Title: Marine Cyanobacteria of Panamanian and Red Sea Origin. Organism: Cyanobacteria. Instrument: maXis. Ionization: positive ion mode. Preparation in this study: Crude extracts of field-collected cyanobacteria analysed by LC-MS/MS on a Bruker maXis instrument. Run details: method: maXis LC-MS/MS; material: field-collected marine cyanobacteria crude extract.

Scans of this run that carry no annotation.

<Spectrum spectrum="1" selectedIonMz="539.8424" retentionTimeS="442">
<peak_mz>114.0556 142.0877 143.0916 150.0277 168.1009 196.1338 199.0559 227.1706 233.1339 325.1623 326.1697 384.7419 385.2472 386.2570 392.7598 394.2629 399.2796 456.3009 458.9387 490.3083 490.3525 490.8165 491.3024 528.8591 529.3604 536.3647 538.3373 539.8477</peak_mz>
<int>120 88 56 68 208 72 131 67 57 396 62 110 88 55 56 54 56 87 54 89 60 69 54 73 142 103 72 999</int>
</Spectrum>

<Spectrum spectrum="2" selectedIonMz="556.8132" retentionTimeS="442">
<peak_mz>135.0837 167.1580 168.0773 168.1015 186.1105 196.1348 211.1500 283.1526 297.1850 298.2317 304.1441 323.6772 333.6681 351.1928 357.6885 360.1947 361.1838 364.7379 375.1953 377.7548 396.2676 412.2751 426.3000 501.2863 553.3503 553.4030 554.8365 556.8182</peak_mz>
<int>84 77 74 91 123 138 112 132 89 86 79 75 77 74 76 139 138 82 121 80 85 170 116 108 87 90 999 870</int>
</Spectrum>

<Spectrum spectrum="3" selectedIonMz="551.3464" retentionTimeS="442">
<peak_mz>140.1074 168.0988 186.1125 196.1311 197.1363 199.0967 215.0888 261.1466 271.1684 330.1986 343.2012 392.7412 393.2324 395.2378 410.1931 412.2772 521.2568 534.2548 547.8306 548.3322 548.8346 549.3376 549.8274</peak_mz>
<int>47 59 45 130 61 50 43 48 47 49 81 82 44 53 43 69 59 42 701 999 603 150 227</int>
</Spectrum>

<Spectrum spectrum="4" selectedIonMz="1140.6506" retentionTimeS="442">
<peak_mz>308.1974 311.1908 365.2054 410.2857 412.2924 441.3006 548.3316 677.3817 678.4003 731.4018 815.5146 843.5050 943.5469 1040.6334 1078.6896 1079.6860 1080.7048 1081.6908 1094.6487 1095.6537 1096.6611 1097.6594 1108.6562 1110.6246 1111.6088 1137.6614 1138.7511 1140.6616</peak_mz>
<int>81 92 150 78 63 74 68 101 57 64 63 61 59 130 303 198 74 79 999 351 179 71 81 70 74 120 476 496</int>
</Spectrum>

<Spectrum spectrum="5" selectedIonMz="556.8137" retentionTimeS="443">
<peak_mz>140.1034 168.1017 239.1762 267.1721 281.1883 308.6630 314.2049 314.9351 360.1929 365.2113 375.6847 379.2330 380.2656 398.7246 399.7437 400.7176 402.2286 402.7322 410.2295 410.7252 412.2798 451.2975 461.2639 477.2817 547.8790 554.3770 554.8369 556.8187</peak_mz>
<int>138 170 98 178 151 95 99 101 132 87 98 107 90 144 130 87 90 86 87 98 117 90 96 87 87 118 999 974</int>
</Spectrum>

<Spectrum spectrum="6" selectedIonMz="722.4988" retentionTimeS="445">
<peak_mz>133.0825 143.0891 149.0897 221.1376 229.1594 247.2070 291.2400 335.1240 409.2550 410.1205 415.2466 481.2781 506.2274 514.3411 547.8371 555.8159 556.3179 556.8304 563.7448 563.8062 566.3687 569.8495 587.2861 612.4102 705.4800 706.4692 719.5280 722.5080</peak_mz>
<int>212 138 106 122 124 165 129 147 97 99 99 129 189 167 115 244 212 113 129 221 131 108 99 113 115 129 120 999</int>
</Spectrum>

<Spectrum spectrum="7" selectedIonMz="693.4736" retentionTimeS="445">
<peak_mz>163.0767 169.1152 191.1040 195.1362 217.1617 290.1968 331.2201 333.2474 338.2317 339.2969 363.2532 379.2098 392.1645 395.2797 451.3252 465.3043 470.2467 483.3515 484.3398 499.2620 515.3943 539.8344 540.3536 547.3894 643.4866 644.4770 667.4689 693.4753</peak_mz>
<int>98 81 76 125 99 88 147 79 101 104 76 84 98 123 96 106 133 83 120 103 99 86 172 83 88 89 116 999</int>
</Spectrum>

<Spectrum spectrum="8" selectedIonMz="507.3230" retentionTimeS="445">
<peak_mz>135.0846 142.0596 210.1241 254.1422 255.1386 335.1335 335.7054 350.7017 417.2412 421.2167 464.1510 505.3070 507.3265</peak_mz>
<int>72 50 79 55 77 84 72 65 61 131 79 61 999</int>
</Spectrum>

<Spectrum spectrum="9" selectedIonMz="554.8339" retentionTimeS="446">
<peak_mz>140.1082 156.0948 158.1154 168.1042 183.1489 186.1139 227.1145 311.1713 351.1975 355.7082 361.7010 375.1836 381.6992 393.1807 396.2826 398.7238 399.7516 412.2775 447.2704 451.2583 544.3499 551.2611 551.3544 551.8334 552.2686 552.3555 553.2704 554.8386</peak_mz>
<int>106 57 56 83 87 81 58 69 42 42 66 59 42 49 41 49 81 90 42 51 56 42 255 58 77 306 80 999</int>
</Spectrum>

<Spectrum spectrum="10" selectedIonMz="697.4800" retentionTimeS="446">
<peak_mz>131.0900 135.0761 137.0956 145.0990 169.1065 184.1542 191.1046 196.1319 203.1389 275.1961 335.1201 361.2344 385.2305 386.2295 387.2471 389.2195 389.2588 499.3323 509.3484 539.8500 539.8915 611.3167 635.3312 667.4603 693.4738 694.4790 695.4728 697.4844</peak_mz>
<int>24 32 20 33 25 25 23 19 20 21 38 63 42 42 19 31 39 23 24 35 26 21 34 23 61 82 57 999</int>
</Spectrum>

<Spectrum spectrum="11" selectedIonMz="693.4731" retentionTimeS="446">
<peak_mz>119.0862 123.0779 153.9429 161.0935 162.0966 168.1027 169.1242 191.1420 209.1303 307.2192 329.8095 331.2268 373.2647 383.2143 386.8846 451.3180 452.3176 454.3340 470.2452 483.3470 484.3426 528.8431 529.3505 539.8206 548.3380 689.5447 691.1250 693.4736</peak_mz>
<int>105 129 78 62 72 92 176 81 77 68 77 77 62 86 82 65 94 80 64 129 134 76 72 67 104 73 90 999</int>
</Spectrum>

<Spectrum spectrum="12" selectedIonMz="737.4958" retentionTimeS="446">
<peak_mz>119.0928 135.0837 155.0900 335.1230 361.2283 369.2421 399.2268 422.2372 423.3344 427.2393 547.8356 548.3369 554.8365 568.7569 570.3500 578.3163 586.2814 611.3393 710.6872 733.5435 734.5474 737.4995</peak_mz>
<int>56 48 58 53 57 44 86 41 54 66 49 75 48 48 40 45 46 57 54 75 46 999</int>
</Spectrum>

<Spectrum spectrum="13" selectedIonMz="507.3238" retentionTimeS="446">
<peak_mz>119.0841 163.0754 171.0612 234.1517 255.0823 299.1384 335.1285 345.2460 359.2208 367.7439 381.1748 417.2413 421.2071 442.1566 504.8160 505.3170 507.3282</peak_mz>
<int>84 54 48 66 43 64 113 65 48 66 43 77 72 68 56 57 999</int>
</Spectrum>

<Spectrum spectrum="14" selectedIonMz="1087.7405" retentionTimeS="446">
<peak_mz>128.1074 156.1011 168.0987 281.1880 283.1995 296.1964 312.2369 338.2443 409.2801 410.2793 547.8201 548.3387 549.3657 554.8367 555.3350 556.3106 557.3226 561.8531 563.3788 573.3611 579.4012 662.4415 677.4575 1070.7225 1071.7181 1072.7281 1084.7247 1085.7360</peak_mz>
<int>310 486 237 364 317 231 165 196 313 190 294 182 210 856 492 198 184 159 280 161 178 192 282 999 903 468 698 294</int>
</Spectrum>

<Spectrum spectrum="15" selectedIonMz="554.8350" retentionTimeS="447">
<peak_mz>124.1173 140.1077 168.1046 173.1269 186.1115 324.1589 335.1189 348.6621 350.2422 361.6978 364.2262 380.2130 395.2149 398.7247 412.2867 415.7540 421.7507 422.2473 470.2848 472.2664 476.2867 551.2682 551.3522 551.8893 552.2639 552.3578 553.2697 554.8368</peak_mz>
<int>61 115 90 50 68 58 57 52 70 73 76 50 59 75 140 56 73 65 60 52 68 101 351 74 153 309 82 999</int>
</Spectrum>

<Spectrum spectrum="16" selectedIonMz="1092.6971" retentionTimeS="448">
<peak_mz>283.1957 296.1948 312.2252 409.2814 554.8389 555.3333 555.8436 562.3326 563.3155 564.3231 677.4470 677.4813 1070.7272 1071.7251 1072.7166 1089.6967 1092.7054</peak_mz>
<int>6 7 6 8 45 20 9 5 6 11 6 6 14 14 17 7 999</int>
</Spectrum>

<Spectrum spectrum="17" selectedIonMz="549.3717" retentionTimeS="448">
<peak_mz>131.0895 183.1465 225.1589 230.1129 232.1327 247.1678 247.2048 287.1398 303.1354 308.2295 359.2132 381.2741 403.2431 412.2822 464.2775 465.2391 480.2577 498.3469 521.2495 522.2432 524.8586 529.3646 530.3660 546.4047 546.8546 547.3576 547.8377 549.3752</peak_mz>
<int>50 45 35 45 57 39 35 48 46 35 36 40 39 34 37 45 31 33 36 37 36 95 34 60 84 64 96 999</int>
</Spectrum>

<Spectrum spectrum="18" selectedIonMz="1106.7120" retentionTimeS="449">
<peak_mz>186.1116 197.1665 312.2299 409.2876 412.2817 414.2891 522.3693 525.3645 554.8394 555.3257 563.3739 569.8378 570.3334 577.8311 578.3683 580.4023 594.4274 675.3815 677.4650 749.4985 749.5392 1084.7393 1086.7396 1101.7220 1102.7559 1103.7549 1104.7521 1106.7167</peak_mz>
<int>65 67 70 99 220 43 45 48 120 85 57 34 89 57 54 83 35 45 36 73 41 43 73 45 61 50 81 999</int>
</Spectrum>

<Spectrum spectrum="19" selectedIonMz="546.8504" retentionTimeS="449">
<peak_mz>76.8778 137.0969 156.1062 168.1017 210.1328 211.1199 221.1517 247.2056 249.1805 290.2114 291.2335 335.1202 367.2679 368.2609 392.7280 393.7455 421.7652 434.7376 448.2624 454.9166 461.2657 495.3574 529.3627 530.3779 542.8882 543.3757 543.8381 546.8538</peak_mz>
<int>249 381 326 592 274 253 356 360 381 249 244 330 313 321 369 253 257 257 240 283 390 240 592 270 236 279 253 999</int>
</Spectrum>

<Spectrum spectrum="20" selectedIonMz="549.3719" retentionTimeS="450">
<peak_mz>110.1036 142.0631 168.1043 172.1328 186.0838 186.1118 199.0924 227.1779 255.1544 328.7271 383.2632 394.2328 399.7627 421.2679 425.2213 465.2429 479.2508 493.2471 512.3401 521.2546 522.2540 529.3749 530.3703 546.3921 546.8491 547.3539 547.8358 549.3751</peak_mz>
<int>34 38 52 40 57 45 43 63 40 36 34 46 34 34 41 67 34 71 36 62 63 63 50 84 115 162 43 999</int>
</Spectrum>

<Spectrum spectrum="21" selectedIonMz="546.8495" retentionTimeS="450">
<peak_mz>137.0952 142.0848 145.1039 147.0737 156.0974 168.0988 186.1136 197.1315 211.1353 224.1631 247.2015 249.2128 278.2584 291.2217 320.6853 335.1242 345.1526 348.6954 376.2275 381.2607 461.2695 483.3073 512.8444 521.2468 529.3102 529.3730 535.8644 546.8551</peak_mz>
<int>235 167 258 391 251 281 243 186 198 243 304 205 220 175 277 410 198 251 254 251 175 247 251 292 224 999 239 551</int>
</Spectrum>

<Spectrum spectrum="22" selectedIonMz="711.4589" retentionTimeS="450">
<peak_mz>140.1082 177.1125 235.0671 279.0573 297.0624 335.1212 336.1229 397.0934 399.0998 399.2637 400.2562 402.1776 425.1678 441.9325 500.3510 504.3852 547.3338 548.3373 554.2737 554.8417 555.3453 555.8294 562.3760 614.1707 637.4185 643.4014 682.4412 711.4662</peak_mz>
<int>63 75 63 181 95 93 58 386 55 79 85 92 88 75 77 84 200 68 132 293 210 135 74 77 111 61 63 999</int>
</Spectrum>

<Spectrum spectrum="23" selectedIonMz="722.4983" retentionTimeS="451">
<peak_mz>135.0914 140.1071 149.0290 168.0977 179.0553 201.1578 247.1707 253.0734 279.0518 279.1382 291.2264 336.1280 338.1700 382.7222 407.2694 415.0764 418.2312 551.5058 562.8229 563.8107 564.3256 564.8275 565.3226 565.8358 663.3766 705.4860 720.5059 722.5012</peak_mz>
<int>141 229 134 177 127 155 115 122 151 198 120 146 177 146 170 115 139 134 172 172 229 122 313 122 137 146 144 999</int>
</Spectrum>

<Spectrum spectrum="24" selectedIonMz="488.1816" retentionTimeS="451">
<peak_mz>91.0540 96.8588 155.0979 177.1111 217.0532 218.0538 221.0863 235.0612 247.2080 253.0744 261.0471 271.0851 279.0526 297.0638 298.0685 298.1596 321.0848 333.2080 339.0872 356.1133 395.2206 425.1614 485.2905 485.3543 485.7944 486.2896 486.3421 488.1806</peak_mz>
<int>725 195 195 229 187 209 193 634 220 611 511 385 695 999 382 324 181 232 352 246 282 486 723 273 622 338 246 837</int>
</Spectrum>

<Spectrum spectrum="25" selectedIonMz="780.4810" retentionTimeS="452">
<peak_mz>82.9973 137.0986 237.1443 298.2419 313.1471 335.1259 336.1276 368.1912 370.1726 380.1593 399.2148 416.7121 442.2719 467.3090 554.8420 555.3647 591.3582 620.3036 624.2975 762.4692 776.5723 776.6163 777.5652 778.5709 780.4894</peak_mz>
<int>24 40 24 16 18 124 46 24 55 16 25 23 24 25 42 18 18 24 24 19 28 41 17 25 999</int>
</Spectrum>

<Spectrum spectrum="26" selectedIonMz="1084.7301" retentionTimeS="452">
<peak_mz>128.1056 156.1004 225.1598 227.1783 281.1864 283.2002 296.1959 338.2441 395.2652 396.2801 409.2801 410.2877 412.2781 451.3329 554.8364 555.3359 563.3765 564.3796 578.3882 621.4339 662.4440 676.4648 677.4642 789.5505 1070.7201 1071.7263 1081.7128 1084.7356</peak_mz>
<int>127 433 146 129 303 184 91 136 88 106 278 95 85 132 427 154 323 134 121 105 95 296 126 148 468 358 92 999</int>
</Spectrum>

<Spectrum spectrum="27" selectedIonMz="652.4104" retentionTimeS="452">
<peak_mz>100.1113 146.1188 335.1244 336.1289 337.1307 338.1359 343.2245 549.3658 600.3948 635.4032 649.4493 650.4534 652.4148</peak_mz>
<int>63 45 700 999 638 99 54 59 51 56 387 255 95</int>
</Spectrum>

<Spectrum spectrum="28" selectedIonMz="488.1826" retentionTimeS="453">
<peak_mz>91.0546 133.0860 177.1126 217.0506 235.0652 251.0499 253.0747 261.0431 262.0485 271.0862 272.0883 279.0526 291.2326 295.1555 297.0648 298.0677 315.0715 333.2119 335.2576 339.0857 357.1035 395.2295 395.7221 399.1779 425.1631 485.2954 486.3478 488.1839</peak_mz>
<int>480 252 166 238 439 202 648 305 202 385 235 999 179 238 896 273 324 345 162 175 231 362 166 221 282 259 195 395</int>
</Spectrum>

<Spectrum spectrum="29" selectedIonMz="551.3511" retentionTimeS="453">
<peak_mz>105.0685 140.1073 156.0764 168.0998 186.0889 199.0918 237.1106 328.1978 364.2263 378.2228 392.1837 394.2257 398.7307 399.2322 399.7400 447.2253 448.2345 449.2405 451.2495 452.2523 464.2179 465.2451 466.2478 493.2559 507.2375 521.2542 522.2545 551.3555</peak_mz>
<int>24 36 24 36 27 23 22 24 28 23 31 26 91 21 23 25 28 23 27 23 25 26 40 38 28 54 29 999</int>
</Spectrum>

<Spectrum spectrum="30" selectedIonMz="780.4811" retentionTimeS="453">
<peak_mz>137.0946 181.1242 217.1003 227.1631 335.1257 336.1273 357.2250 357.2354 370.1744 392.1807 428.2520 441.2645 489.3446 493.2375 513.3550 541.3856 554.8367 555.3442 555.8401 562.8144 604.7350 612.8318 633.4344 697.4860 776.5713 777.4621 777.5858 780.4876</peak_mz>
<int>23 15 17 19 80 31 17 13 23 17 16 17 17 18 14 17 16 25 15 15 16 17 19 18 22 20 40 999</int>
</Spectrum>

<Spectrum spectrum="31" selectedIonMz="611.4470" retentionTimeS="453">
<peak_mz>105.0718 111.0784 117.0745 131.0858 137.0977 143.0916 145.1004 155.1062 159.1183 169.1225 171.1172 181.1227 183.1198 195.1124 195.1405 215.1406 222.1419 223.1446 223.1700 247.1685 279.1904 299.1995 301.1395 335.1255 336.1285 385.2718 419.2952 451.3203</peak_mz>
<int>77 88 59 80 67 73 67 65 72 66 72 123 57 62 89 115 61 62 57 74 108 106 299 999 286 59 82 118</int>
</Spectrum>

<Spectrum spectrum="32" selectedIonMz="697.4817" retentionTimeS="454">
<peak_mz>145.1010 195.1344 297.0605 335.1272 357.2261 357.7313 385.1824 385.2369 386.2439 666.4796 667.4781 668.4775 693.4782 694.2526 694.4767 695.4767 697.4859</peak_mz>
<int>6 5 9 7 8 10 8 10 6 7 25 15 13 5 40 17 999</int>
</Spectrum>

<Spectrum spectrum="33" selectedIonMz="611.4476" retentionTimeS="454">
<peak_mz>119.0844 129.0690 137.0966 143.0828 145.0994 155.1083 163.1112 219.1120 247.1750 257.1901 267.1746 269.1868 273.1835 285.1807 299.1960 301.1399 305.2076 309.2276 335.1263 336.1288 419.2909 420.2874 451.3153 507.3652 567.3276 608.4269 609.3452 609.4228</peak_mz>
<int>82 90 134 79 89 85 75 95 134 96 102 80 105 93 95 309 83 90 999 171 142 75 188 75 76 151 75 135</int>
</Spectrum>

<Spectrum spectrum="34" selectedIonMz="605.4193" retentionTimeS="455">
<peak_mz>212.1104 225.1280 247.1688 293.1766 294.1731 295.1516 313.1435 335.1239 336.1318 394.2248 421.2077 441.2945 451.1532 487.3310 506.6121 508.2159 602.3547 602.4824 605.4219</peak_mz>
<int>35 26 24 35 49 78 33 73 47 28 25 30 32 33 35 36 21 29 999</int>
</Spectrum>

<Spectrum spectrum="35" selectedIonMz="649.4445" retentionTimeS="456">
<peak_mz>335.1249 336.1286 584.3789 599.8888 649.4512</peak_mz>
<int>999 162 43 44 479</int>
</Spectrum>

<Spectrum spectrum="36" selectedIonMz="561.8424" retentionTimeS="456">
<peak_mz>100.1133 140.1048 148.1118 168.0996 186.1133 195.1446 198.1455 205.1236 317.6832 337.2038 367.2147 377.2369 383.7738 392.7479 393.7339 404.6772 412.2779 422.7462 455.2831 463.3204 477.3007 478.3096 508.3689 511.3553 523.3730 550.8527 560.2609 561.8460</peak_mz>
<int>41 59 43 177 146 43 72 43 49 42 42 53 47 49 69 43 177 47 45 41 72 74 47 43 63 43 47 999</int>
</Spectrum>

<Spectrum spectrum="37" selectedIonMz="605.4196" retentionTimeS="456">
<peak_mz>102.0669 195.1401 293.1735 335.1257 527.1670 555.1696 578.3640 605.4221</peak_mz>
<int>23 20 29 70 22 26 24 999</int>
</Spectrum>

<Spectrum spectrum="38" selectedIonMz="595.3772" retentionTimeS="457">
<peak_mz>142.0594 159.1218 171.0582 173.0939 184.1222 199.1043 200.0981 214.1240 230.1120 243.1217 281.1661 315.1877 319.2226 351.7253 420.2392 436.5332 485.3130 509.2772 510.2723 533.2944 557.8384 561.8484 575.3903 592.8563 593.2405 593.3246 593.8629 595.3820</peak_mz>
<int>12 13 15 25 14 11 21 11 12 17 12 17 10 15 16 10 10 14 24 15 12 14 10 10 10 20 20 999</int>
</Spectrum>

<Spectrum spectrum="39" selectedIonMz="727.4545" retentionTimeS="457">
<peak_mz>272.1484 335.1272 355.1959 360.1516 365.2050 384.1908 415.2002 422.2965 508.2398 511.8766 512.7999 552.3474 554.8392 555.3409 561.8060 562.3447 569.8384 571.3278 571.3860 571.8394 572.3959 595.4181 707.4883 723.5132 724.2793 724.4995 725.9412 727.4598</peak_mz>
<int>15 16 11 12 11 15 15 17 12 11 15 15 25 21 20 11 16 13 21 15 18 15 16 31 12 15 12 999</int>
</Spectrum>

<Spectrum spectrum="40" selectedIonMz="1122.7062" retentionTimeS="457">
<peak_mz>186.1114 398.2635 399.2764 412.2819 554.8348 555.3383 561.8518 563.8773 569.3355 569.8485 570.3408 577.3607 577.8505 578.3287 578.8581 584.8661 585.3671 585.8727 657.3670 719.4982 1101.7388 1104.6848 1118.7534 1120.7311 1122.7115</peak_mz>
<int>18 20 20 21 20 23 33 24 14 30 21 20 34 18 20 39 73 23 21 14 19 18 23 30 999</int>
</Spectrum>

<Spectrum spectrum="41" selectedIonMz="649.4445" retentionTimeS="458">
<peak_mz>100.1117 120.0564 126.0525 144.1077 151.0770 209.0954 213.1555 230.1396 275.1885 291.1962 335.1249 336.1338 357.2263 377.2369 378.2303 397.2302 438.2905 447.7941 476.2999 547.3574 562.8922 581.3893 599.8872 600.3925 606.3713 635.3997 646.5118 649.4505</peak_mz>
<int>76 31 61 34 35 59 34 38 34 45 179 70 47 34 31 33 46 54 31 49 37 42 80 123 33 76 44 999</int>
</Spectrum>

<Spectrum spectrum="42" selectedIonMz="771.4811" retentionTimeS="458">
<peak_mz>114.9728 133.0823 247.2005 303.1395 307.1589 335.1298 419.2202 533.8177 555.3400 561.8376 563.8344 578.8283 695.4800 752.1813 767.5360 768.5372 769.4951 771.4843</peak_mz>
<int>18 23 13 12 14 18 18 19 15 39 17 14 15 20 17 39 55 999</int>
</Spectrum>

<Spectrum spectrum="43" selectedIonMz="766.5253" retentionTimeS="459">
<peak_mz>133.0894 147.0763 149.1009 163.1122 177.1088 184.0735 231.2123 247.1983 291.2372 300.2095 316.1891 349.2304 363.2470 561.8334 562.3456 562.8219 695.4679 736.4350 749.5003 766.5300</peak_mz>
<int>206 197 106 142 224 129 140 258 260 138 118 133 90 108 140 104 93 97 230 999</int>
</Spectrum>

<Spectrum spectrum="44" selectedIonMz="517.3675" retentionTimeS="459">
<peak_mz>120.9908 319.8490 386.7442 514.8105 515.2505 515.3445 517.3708</peak_mz>
<int>46 39 43 30 36 32 999</int>
</Spectrum>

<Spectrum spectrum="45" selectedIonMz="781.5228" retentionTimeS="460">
<peak_mz>133.0887 268.0302 349.1860 419.2672 554.8304 555.8447 561.8561 562.3510 571.8301 592.3657 593.3510 720.9585 777.5852 778.5680 779.3815 779.5878 781.5287</peak_mz>
<int>14 15 12 12 13 23 13 21 16 11 12 15 35 19 10 19 999</int>
</Spectrum>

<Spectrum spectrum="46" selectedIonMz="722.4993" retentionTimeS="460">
<peak_mz>133.0853 139.8179 147.0799 156.1014 164.1121 177.1099 210.1107 211.1428 247.2066 248.2085 279.1315 280.7392 291.2335 316.1759 338.1695 338.2384 386.2498 496.3027 507.3514 508.7503 517.4025 557.3592 662.4713 705.4747 719.5059 719.9122 720.5278 722.5052</peak_mz>
<int>83 64 56 56 68 105 138 76 178 75 67 63 86 57 99 67 69 55 74 55 76 66 67 128 75 61 71 999</int>
</Spectrum>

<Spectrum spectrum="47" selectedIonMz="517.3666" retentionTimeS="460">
<peak_mz>106.0760 137.1032 233.1256 349.6844 438.3740 495.3506 509.8634 515.3066 515.4646 517.3716</peak_mz>
<int>39 39 30 43 44 49 39 26 30 999</int>
</Spectrum>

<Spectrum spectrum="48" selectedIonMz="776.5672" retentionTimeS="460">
<peak_mz>131.0707 133.0842 177.1130 191.1122 240.0412 277.0988 298.2368 398.1941 554.8327 555.3382 561.8536 562.3335 563.3691 567.2499 591.3661 591.8292 592.3578 711.4579 759.5413 760.5399 772.4897 773.4911 774.4797 776.5716</peak_mz>
<int>38 56 49 42 45 46 28 41 55 37 64 28 41 44 67 55 39 48 29 45 114 109 78 999</int>
</Spectrum>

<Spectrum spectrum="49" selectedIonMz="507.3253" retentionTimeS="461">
<peak_mz>111.0386 126.0637 133.0903 142.0629 155.0675 156.0798 171.0623 191.1097 200.1013 215.0874 227.0838 227.1503 228.1322 230.1085 245.1305 270.2373 287.1409 305.1578 330.2041 367.4474 381.1903 417.1588 421.2203 422.2230 423.2291 435.2318 505.3156 507.3298</peak_mz>
<int>11 12 12 35 27 15 29 14 15 9 9 8 9 12 10 11 10 10 11 10 23 10 60 13 16 11 8 999</int>
</Spectrum>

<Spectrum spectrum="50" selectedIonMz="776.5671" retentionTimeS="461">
<peak_mz>133.0888 175.0934 177.1124 284.2035 338.1742 453.2496 506.3245 536.3696 554.8353 555.3449 561.8488 562.8448 591.3596 592.3604 698.5012 759.5519 772.4769 773.4922 774.4918 776.5691</peak_mz>
<int>71 62 48 44 43 44 49 57 39 78 79 41 177 63 38 116 166 113 87 999</int>
</Spectrum>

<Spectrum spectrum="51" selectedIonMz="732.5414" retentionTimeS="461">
<peak_mz>103.0741 123.0760 133.0851 143.0826 151.0771 168.1024 177.1184 185.1357 195.1418 257.2144 336.2087 357.2411 372.2091 509.3831 540.8351 547.3343 548.3388 553.8503 557.8535 561.8481 562.3524 564.8496 715.5115 728.4622 728.5598 729.4694 730.4771 732.5480</peak_mz>
<int>59 72 119 56 61 51 60 58 49 57 58 85 57 72 57 185 73 55 64 130 72 65 102 442 61 264 170 999</int>
</Spectrum>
